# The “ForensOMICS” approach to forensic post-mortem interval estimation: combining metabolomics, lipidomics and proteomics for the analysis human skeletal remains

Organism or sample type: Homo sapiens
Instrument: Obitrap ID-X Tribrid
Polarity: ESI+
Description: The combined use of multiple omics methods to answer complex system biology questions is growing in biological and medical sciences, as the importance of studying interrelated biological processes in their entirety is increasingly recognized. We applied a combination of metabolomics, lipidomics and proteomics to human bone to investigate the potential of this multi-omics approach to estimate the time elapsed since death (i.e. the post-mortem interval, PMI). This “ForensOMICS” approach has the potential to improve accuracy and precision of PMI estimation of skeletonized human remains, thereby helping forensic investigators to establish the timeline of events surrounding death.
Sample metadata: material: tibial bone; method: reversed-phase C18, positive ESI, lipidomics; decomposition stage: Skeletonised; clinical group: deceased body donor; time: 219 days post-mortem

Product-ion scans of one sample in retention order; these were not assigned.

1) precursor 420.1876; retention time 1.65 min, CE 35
strong (>30%): 420.1879
medium (5-30%): 149.0453 149.0230 167.0556 85.1013 360.2387 116.9501 93.0365

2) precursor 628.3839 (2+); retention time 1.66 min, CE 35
strong (>30%): 133.0860 173.4614 415.2548 241.2166
medium (5-30%): 177.1123 611.4330 327.2022 227.2011 611.4795 754.9675 842.5690 283.1777 131.0702 344.7885 157.8531 153.6266 188.0084 172.4289 152.9084 135.4949 193.0571 126.8929

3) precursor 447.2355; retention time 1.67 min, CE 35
strong (>30%): 447.2347
medium (5-30%): 133.0863 423.5057 89.0598 412.1646 386.0005 127.0524 71.9884 107.8999

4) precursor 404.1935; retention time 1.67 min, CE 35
strong (>30%): 404.1926
medium (5-30%): 87.0441 230.9565 340.1747 380.2242

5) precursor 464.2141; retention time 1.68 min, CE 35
strong (>30%): 464.2120 89.0598 148.0400 133.0860 70.0652 70.0202 109.9332 212.9295
medium (5-30%): 352.1487 337.9397 352.0566 73.0284 139.9278 174.8641 400.7997

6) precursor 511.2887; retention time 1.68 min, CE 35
strong (>30%): 133.0864 70.0651 89.0598 396.9985 274.0084 368.9877 326.1735 253.8414 352.1811 410.1872 269.2197

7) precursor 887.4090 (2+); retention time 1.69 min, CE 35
strong (>30%): 173.4631 155.0705
medium (5-30%): 345.1555 173.4536 241.1069 173.0811 259.1180 517.2293 726.0128 431.1935 998.3679 199.7141 281.7758 156.0737 1606.8149 260.1226 603.3513 329.0863 298.5641 229.2822 163.0599 165.3916

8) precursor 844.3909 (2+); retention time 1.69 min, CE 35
strong (>30%): 173.4579 155.0704 345.1557
medium (5-30%): 431.1926 241.1073 173.4673 1477.1713 259.1187 646.9741 681.6047 456.8681 1141.1495 327.1433 932.1177 222.4591 255.8747 202.9839 161.2396

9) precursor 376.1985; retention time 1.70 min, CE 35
strong (>30%): 376.2009 159.1500 358.2551 192.0329 102.0403 102.0099

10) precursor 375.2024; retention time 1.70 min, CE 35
strong (>30%): 375.2030 164.9208 70.0650 358.1056 217.1803 212.2193 95.8856 89.9045

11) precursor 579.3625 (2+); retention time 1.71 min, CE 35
strong (>30%): 133.0860 121.0649 177.1124 173.4640
medium (5-30%): 269.1541 1036.6263 165.0910 221.1387 225.1279 147.0807 199.1255 173.4545 283.1752 175.0970 239.1486 117.0913 313.1799 223.1127 784.5003 313.3094 131.0857 265.1631

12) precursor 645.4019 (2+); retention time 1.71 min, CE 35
strong (>30%): 133.0861 177.1123 121.0649 173.4635
medium (5-30%): 221.1388 147.3592 269.1540 147.0805 131.0704 460.2845 1096.6610 357.3372 225.1278 117.0911 173.4543 960.5907 459.2816 131.0856 199.1256 1052.7620 784.4958 1168.7079

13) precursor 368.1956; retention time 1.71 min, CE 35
strong (>30%): 70.0652 162.9598 67.0601 359.3783 261.1349 86.0165 101.0599 166.1523

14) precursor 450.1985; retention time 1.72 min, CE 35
strong (>30%): 450.2006 381.8495 399.7496 332.9352 430.2976 94.1182 258.9045 331.3079 310.2899 392.4007 219.8874 302.2793 86.9364

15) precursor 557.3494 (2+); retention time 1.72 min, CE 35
strong (>30%): 105.0699 133.0860 173.4583 992.5995 121.0648
medium (5-30%): 177.1123 269.1540 372.2330 225.1281 199.1256 371.2285 540.4186 165.0911 147.0806 221.1383 173.4675 131.0856 696.4387 353.2169 299.9110 265.1656 781.7864

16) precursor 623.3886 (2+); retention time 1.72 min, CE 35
strong (>30%): 133.0860 173.4583 177.1126 121.0650 221.1388
medium (5-30%): 269.1539 117.0912 1124.6833 175.0966 147.0809 309.1911 872.5414 784.4937 134.0894 313.3135 535.5541 364.7083 587.4282 483.7837 407.5882 602.2610 252.8952

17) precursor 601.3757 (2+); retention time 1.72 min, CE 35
strong (>30%): 133.0860 173.4633 177.1124 121.0648 269.1539
medium (5-30%): 221.1386 1080.6511 173.4543 1081.6517 131.0703 416.2585 740.4666 1133.7085 309.1910 591.3571 225.1274 811.4882 243.1519 149.0964 134.0894 270.1578 306.6056

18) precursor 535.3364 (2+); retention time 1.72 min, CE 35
strong (>30%): 105.0699 136.0394 133.0860 121.0648 948.5735
medium (5-30%): 130.0652 173.4586 177.1123 269.1541 337.1559 221.1387 147.0806 147.3552 225.1279 832.5056 251.1432 931.5528 165.0910 175.0964 209.1177
weak (<5%): 323.1034 147.3651

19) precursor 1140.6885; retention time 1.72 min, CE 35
strong (>30%): 133.0860 1140.6844 1111.6221 412.9258 320.7926 373.6994 601.0643 380.8104 307.0037 237.1718 144.8159 121.0650 160.1420 177.1118 124.8811 125.9494 136.1734

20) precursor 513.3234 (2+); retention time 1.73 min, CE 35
strong (>30%): 105.0699 133.0860 904.5486 173.4620
medium (5-30%): 121.0648 177.1125 269.1542 327.2022 328.2059 165.0912 496.3929 887.5228 221.1385 905.5488 591.3601
weak (<5%): 225.1271 106.0733 147.0805 309.1905 134.0902 415.0372 175.0967

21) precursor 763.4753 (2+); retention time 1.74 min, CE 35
strong (>30%): 173.4613 227.2011 133.0860
medium (5-30%): 494.4977 282.0760 404.2039 461.1581 418.1709 285.5276 315.6850 165.1336 309.6750 366.3054 203.3918 145.2214 133.5140

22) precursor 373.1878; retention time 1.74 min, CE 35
strong (>30%): 373.1907 69.8781 85.8796

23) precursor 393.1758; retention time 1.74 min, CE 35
strong (>30%): 162.0556 375.2178 375.3027 329.0183 70.0651 163.8660 155.9942 141.0090 166.0315

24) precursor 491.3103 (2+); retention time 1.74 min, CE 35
strong (>30%): 105.0699 173.4584 133.0860
medium (5-30%): 121.0649 860.5213 136.0395 130.0652 137.0428 177.1124 843.4970 225.1279 269.1539 165.0914 131.0856 147.0805 173.4676
weak (<5%): 131.0692 149.0961 221.1383 175.0967 191.1069 241.6003

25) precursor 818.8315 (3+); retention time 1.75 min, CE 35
strong (>30%): 173.4613 244.1295
medium (5-30%): 878.4668 630.8671 595.3503 731.4348 921.5673 687.9051 921.0661 743.9515 772.4646 957.0916 687.4146 1894.0228 772.9685 991.5519 1054.0389 618.3513 1260.7235 1135.7980 922.0713 576.7001

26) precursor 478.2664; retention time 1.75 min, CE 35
strong (>30%): 89.0600 160.9490 81.0053 332.1277 188.8865 87.0443 148.0399

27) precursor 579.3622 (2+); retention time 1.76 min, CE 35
strong (>30%): 133.0860 173.4565 121.0648 177.1123 221.1385 1036.6279 173.4662
medium (5-30%): 151.0391 269.1542 225.1278 147.0804 193.0862 135.0441 635.3872 340.1187 309.1916 298.0716 165.0912 117.0911 1008.6072 811.4871 414.0975

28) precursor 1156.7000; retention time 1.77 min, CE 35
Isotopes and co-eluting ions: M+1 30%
strong (>30%): 225.1277 1156.6893 133.0862 171.1133 888.9579 628.4680 889.1465 189.8810 548.9482 337.6700 240.0731 155.8391 149.0452 147.0809 204.8977 175.0231 172.9160 166.0717 134.9279 143.9189

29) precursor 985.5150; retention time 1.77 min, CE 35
strong (>30%): 985.5214
medium (5-30%): 855.6606 427.8051 565.8454 601.2308 171.9325 307.3265 574.1871 274.8311 168.0937 210.9602
weak (<5%): 103.0078

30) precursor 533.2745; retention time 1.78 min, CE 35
strong (>30%): 89.0597 264.0664 133.0860 177.1124 87.0442 309.8681 533.2726 265.0691 130.0500 221.1389
medium (5-30%): 162.8189 518.5784 167.0173 259.2158 105.0464 226.1953 194.1313 159.1241 92.0718

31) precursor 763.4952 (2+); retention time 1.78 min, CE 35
strong (>30%): 227.2011
medium (5-30%): 173.4635 133.0861 177.1124 173.4533 282.0764 228.2041
weak (<5%): 225.1275 1265.7285 375.2031 221.1388 419.2289 1165.4651 415.2567 1208.9607 503.3084 229.6530 264.0663 353.2194 453.0963 286.6828 148.5018

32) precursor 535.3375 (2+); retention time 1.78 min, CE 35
strong (>30%): 105.0699 133.0860 121.0648 173.4627
medium (5-30%): 948.5757 177.1121 136.0393 199.1257 269.1542 221.1384 130.0652 165.0911 225.1278 147.0807 788.4769 949.5804 652.4127 117.0913 406.2478 832.5076 106.0733 591.3557

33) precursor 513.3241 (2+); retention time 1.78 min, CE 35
strong (>30%): 105.0699 133.0861 173.4569 904.5479 121.0649
medium (5-30%): 328.2055 177.1125 327.2018 269.1542 173.4662 165.0913 496.3941 221.1390 905.5463 225.1285 147.0807
weak (<5%): 239.1480 131.0703 211.2892 860.5246 251.1431 209.1176

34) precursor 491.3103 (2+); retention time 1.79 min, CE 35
strong (>30%): 105.0699 121.0648
medium (5-30%): 133.0861 860.5231 173.4626 177.1125 136.0395 269.1544 843.4980 147.0806 165.0910 221.1384 861.5224
weak (<5%): 225.1282 131.0857 283.1754 149.0960 608.3852 175.0969 106.0734 131.0704 207.2843

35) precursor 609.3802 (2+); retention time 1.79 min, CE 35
strong (>30%): 1096.6630 133.0860 173.4619 225.1277 177.1125
medium (5-30%): 1097.6643 147.0807 227.2009 121.0648 992.5991 1079.6377 269.1539 251.1433 131.0856 221.1384 313.1802 149.0962 243.1520 993.6057 173.4532 373.2170 175.0972

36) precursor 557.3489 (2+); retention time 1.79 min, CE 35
strong (>30%): 105.0699 133.0860 173.4564 121.0648 177.1124
medium (5-30%): 372.2331 221.1390 173.4658 992.6009 371.2292 540.4192 269.1541 175.0970 283.1761 696.4404 225.1281 147.0804 784.4956 652.4124 411.8291 131.0704 305.9336

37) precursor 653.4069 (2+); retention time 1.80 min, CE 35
strong (>30%): 227.2009 133.0859 1184.7148 225.1277
medium (5-30%): 177.1124 147.0806 173.4636 373.2172 221.1386 269.1543 121.0648 1185.7118 147.3573 1167.6908 1080.6490 283.1761 131.0857 173.4544 495.3481 199.1257 147.3667 243.1237

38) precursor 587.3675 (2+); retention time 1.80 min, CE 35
strong (>30%): 1052.6381 173.4573 133.0861 225.1277
medium (5-30%): 1053.6411 147.0807 177.1125 173.4665 121.0649 1035.6185 269.1543 227.2014 149.0965 728.1876 1102.8612 429.4090 934.0734 491.3711 250.8933 450.7052 237.1613 392.6272

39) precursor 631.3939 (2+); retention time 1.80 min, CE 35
strong (>30%): 1140.6898 173.4590 227.2009 133.0860 225.1279 177.1126
medium (5-30%): 121.0649 373.2191 221.1390 147.0807 131.0856 269.1534 1141.6824 1036.6298 149.0958 1123.6681 477.6834 550.3395 1040.1896 426.6426 203.1890 727.8128

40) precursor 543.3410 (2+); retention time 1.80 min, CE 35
strong (>30%): 105.0699 964.5845
medium (5-30%): 173.4626 133.0860 225.1276 947.5570 965.5875 147.0806 177.1125 121.0647
weak (<5%): 860.5195 269.1544 149.0964 373.2202 684.5508 221.1399 718.0984 131.0853 699.4376 813.2487 106.0734 251.1438

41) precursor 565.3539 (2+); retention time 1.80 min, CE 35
strong (>30%): 1008.6118 1009.6139 133.0861 225.1278 173.4639 147.0807
medium (5-30%): 106.0733 904.5474 177.1124 121.0650 991.5828 373.2183 173.4545 131.0856 1010.6181 269.1541 282.0757 992.5921 748.3622 1016.0652 227.2020 381.3893

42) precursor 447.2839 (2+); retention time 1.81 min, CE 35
strong (>30%): 105.0700
medium (5-30%): 121.0650 772.4698 133.0861 173.4556 173.4653 755.4451 147.3539 147.0806 177.1124 281.0930 165.0916 147.3638 209.1175
weak (<5%): 119.0858 148.0395 149.0964 225.1276 147.3436 429.1830 93.0700 313.1266

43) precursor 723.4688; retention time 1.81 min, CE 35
strong (>30%): 723.4717
medium (5-30%): 89.0603 498.5919 641.6015 354.9403 425.8622 192.8641 107.8771 246.7714

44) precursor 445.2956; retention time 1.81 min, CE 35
strong (>30%): 282.0770 264.0660 445.2893 263.0825 105.0702
medium (5-30%): 316.1840 261.7863 316.8593 274.0234 319.7985

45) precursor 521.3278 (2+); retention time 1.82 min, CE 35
strong (>30%): 105.0699
medium (5-30%): 920.5576 173.4566 173.4654 133.0862 225.1272 121.0650 903.5331 177.1123 147.0807 921.5672
weak (<5%): 173.4721 221.1387 269.1543 816.4999 175.0965 625.5519 384.8267 461.3784 210.5081 438.5755 251.1428

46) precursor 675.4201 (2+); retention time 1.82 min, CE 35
strong (>30%): 227.2010 173.4642 173.4546 133.0860
medium (5-30%): 225.1281 177.1123 221.1390 1228.7477 1131.5048 121.0651 474.6768 828.6426 147.0807 241.7110 273.7697 231.6895 179.4362 214.5103 457.1991 460.1522 588.6957 298.4843

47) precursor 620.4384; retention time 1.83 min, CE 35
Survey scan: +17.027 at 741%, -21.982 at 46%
strong (>30%): 620.4432
medium (5-30%): 603.4106 133.0862 277.2172 105.0701 89.0598 520.4777 530.5474 226.8585 205.1465 489.5541 111.0076

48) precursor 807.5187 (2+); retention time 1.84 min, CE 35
strong (>30%): 227.2011 173.4610
medium (5-30%): 177.1125 775.4551
weak (<5%): 228.2042 1614.9906 283.1752 679.6748 359.8427 229.2506 273.1139 139.6486 261.8428 555.4131 152.6172 163.8799 141.3180 166.7786 149.4471

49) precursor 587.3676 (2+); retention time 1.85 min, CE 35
strong (>30%): 1052.6379 173.4625 133.0860 225.1278 147.0805
medium (5-30%): 227.2007 121.0649 177.1124 173.4537 269.1540 1053.6417 936.2985 693.7680 389.2725 544.8419 205.7577 251.1440 131.0856 302.5448 331.0110 146.0339 153.5164

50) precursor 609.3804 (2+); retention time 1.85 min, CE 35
strong (>30%): 1096.6636 133.0861 173.4574 227.2011 225.1280
medium (5-30%): 177.1126 121.0648 373.2182 1097.6681 980.5984 131.0859 173.4665 221.1384 147.0808 1079.6370 269.1539 681.4785 568.6297 251.1443 500.7487 782.6404 271.9610

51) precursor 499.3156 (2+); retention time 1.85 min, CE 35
strong (>30%): 105.0699 876.5325
medium (5-30%): 173.4632 133.0861 859.5065 121.0649 225.1280 147.0806 269.1544 173.4539 877.5370 177.1123
weak (<5%): 373.2172 106.0733 772.4716 149.0966

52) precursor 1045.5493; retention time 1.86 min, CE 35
strong (>30%): 1045.5499
medium (5-30%): 851.6369 878.6297 919.2978 194.9123 192.8270 260.3170 241.0177 174.0305 343.2542 208.2047 211.7619 131.9617

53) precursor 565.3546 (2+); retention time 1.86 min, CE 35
strong (>30%): 1008.6113 133.0861 173.4565 225.1278
medium (5-30%): 121.0649 147.0804 173.4660 177.1124 1009.6146 991.5847 373.2162 904.5511 1085.7830 175.0967 983.9342 712.1847 953.1700 487.1412 227.2012 242.3480 175.6951 131.0855

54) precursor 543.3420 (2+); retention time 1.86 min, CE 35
strong (>30%): 105.0699 964.5843
medium (5-30%): 133.0861 173.4563 225.1277 147.3629 947.5575 121.0650 965.5896 177.1125 147.0805
weak (<5%): 173.4654 147.3527 269.1542 147.3429 131.0861 149.0961 860.5217 909.8387 839.7644 1084.3942 251.1437

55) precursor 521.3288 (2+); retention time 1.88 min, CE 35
strong (>30%): 105.0699 920.5585
medium (5-30%): 133.0861 225.1278 173.4638 903.5319 121.0648 177.1124
weak (<5%): 147.0805 921.5624 269.1546 373.2179 173.4548 106.0734 816.4962 251.1434 131.0856

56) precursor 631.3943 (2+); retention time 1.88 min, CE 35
strong (>30%): 227.2010 133.0861
medium (5-30%): 173.4630 1140.6891 1141.6970 225.1279 147.3605 1001.5748 228.2044 177.1123 147.0806 121.0649 147.3506
weak (<5%): 173.4540 316.2858 243.1225 147.3414 669.4397 1249.7838 995.3240 251.1429 1028.1442

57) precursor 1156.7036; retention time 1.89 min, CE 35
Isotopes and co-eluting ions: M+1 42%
strong (>30%): 1156.6984 133.0861 225.1280 982.6826 373.2165 957.0963 193.0070 772.9586 277.0706 262.1409 458.4925 837.8727 144.8848 263.7068 206.7555
medium (5-30%): 128.0981 140.9207 115.0351 116.1372

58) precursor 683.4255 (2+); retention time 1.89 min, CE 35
strong (>30%): 1244.7500 173.4632 133.0861 683.4340 1140.6877 147.3565 251.1433 329.1896 225.1279 177.1125
medium (5-30%): 373.2166 173.4542 1245.7611 1227.7214 147.3658 368.7962 121.0648 131.0859 227.2008 221.1390 353.2202 1123.6545

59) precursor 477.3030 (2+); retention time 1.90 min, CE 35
strong (>30%): 105.0699
medium (5-30%): 173.4571 832.5070 133.0862 225.1277 173.4665 815.4756 357.1483 147.0807 121.0649 177.1125 269.1536
weak (<5%): 164.9211 131.0858 251.1435 833.5086 149.0964 444.1068 611.6788 106.0735 562.7553 230.8441

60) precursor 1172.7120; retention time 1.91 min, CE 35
strong (>30%): 477.2787 1172.7119 133.0863 251.1426 225.1278 499.5897 313.0851 480.9816 508.2676 329.1875 261.7938 674.1834 207.2351 189.8770 200.7652 141.1514

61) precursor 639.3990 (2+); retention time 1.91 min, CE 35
strong (>30%): 1156.7007 173.4577 133.0860 1052.6364 251.1435 225.1276
medium (5-30%): 1157.7048 177.1127 329.1908 373.2188 1119.1271 131.0856 1267.5780 496.8029 279.1021 1053.6449 1035.6088 576.2966 608.2489 481.5072 327.1726 390.4107

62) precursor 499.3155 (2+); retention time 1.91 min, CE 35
strong (>30%): 105.0699
medium (5-30%): 876.5310 173.4601 133.0861 225.1277 121.0648 859.5034 147.0806 877.5356 269.1537 177.1122
weak (<5%): 327.0895 362.0370 131.0706 375.2193 131.0854 206.5496 203.6815 207.5959 144.2549 102.6924 133.2849

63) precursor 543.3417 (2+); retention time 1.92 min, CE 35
strong (>30%): 105.0699 173.4599
medium (5-30%): 964.5856 133.0860 965.5888 121.0649 225.1279 106.0733 227.2009 147.0805 947.5576 1005.6976 521.3633 177.1126
weak (<5%): 537.3096 437.6900 532.0521 507.7093 291.7726 160.3262 136.8723 157.6251
